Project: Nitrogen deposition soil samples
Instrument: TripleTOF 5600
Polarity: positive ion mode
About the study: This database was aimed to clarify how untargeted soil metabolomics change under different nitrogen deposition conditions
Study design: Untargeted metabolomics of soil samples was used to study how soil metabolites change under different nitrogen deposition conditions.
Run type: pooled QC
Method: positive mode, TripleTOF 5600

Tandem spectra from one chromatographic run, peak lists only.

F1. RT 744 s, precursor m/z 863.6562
116.968 9
195.036 100
386.342 4
387.341 4
395.349 4
723.587 23

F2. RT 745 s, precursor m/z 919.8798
381.385 9
619.607 4
619.642 2
645.629 51
663.635 10
663.667 3
669.632 3
708.600 6
901.863 11
901.933 4
919.871 100

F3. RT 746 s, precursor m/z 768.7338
100.113 23
386.342 95
403.372 35
669.630 100
708.616 11
768.728 70

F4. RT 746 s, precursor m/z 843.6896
116.969 5
195.037 38
383.410 15
649.655 100
723.581 12
723.607 19
843.688 51

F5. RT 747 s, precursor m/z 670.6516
105.071 14
383.390 9
386.339 74
387.344 100
403.371 17
404.367 27
591.497 5

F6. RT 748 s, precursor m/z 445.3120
73.031 1
341.010 3
445.314 100

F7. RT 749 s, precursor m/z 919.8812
364.364 4
381.378 9
619.603 11
645.626 80
663.632 4
901.869 16
919.877 100

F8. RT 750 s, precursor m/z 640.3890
46.069 10
105.071 11
117.073 6
122.095 9
133.065 12
145.066 19
147.081 9
194.115 14
195.038 11
215.124 8
223.140 15
313.279 34
341.305 19
358.304 20
359.322 66
401.346 21
446.280 16
497.184 29
605.567 35
622.604 100
622.644 19

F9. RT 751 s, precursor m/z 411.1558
80.052 2
80.950 14
89.059 14
121.063 14
217.019 11
353.135 53
411.153 100

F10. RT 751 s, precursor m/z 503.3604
73.047 1
89.059 2
121.065 5
122.099 14
177.122 4
281.054 9
360.222 15
486.364 2
486.386 6
503.355 100

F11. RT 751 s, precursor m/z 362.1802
83.053 9
111.042 6
155.070 47
173.079 33
173.095 5
217.101 26
345.153 100

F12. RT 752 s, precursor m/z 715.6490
384.329 9
385.332 7
386.345 55
387.345 49
403.367 12
404.353 4
404.379 12
670.625 100
679.623 9
697.650 9
698.647 6
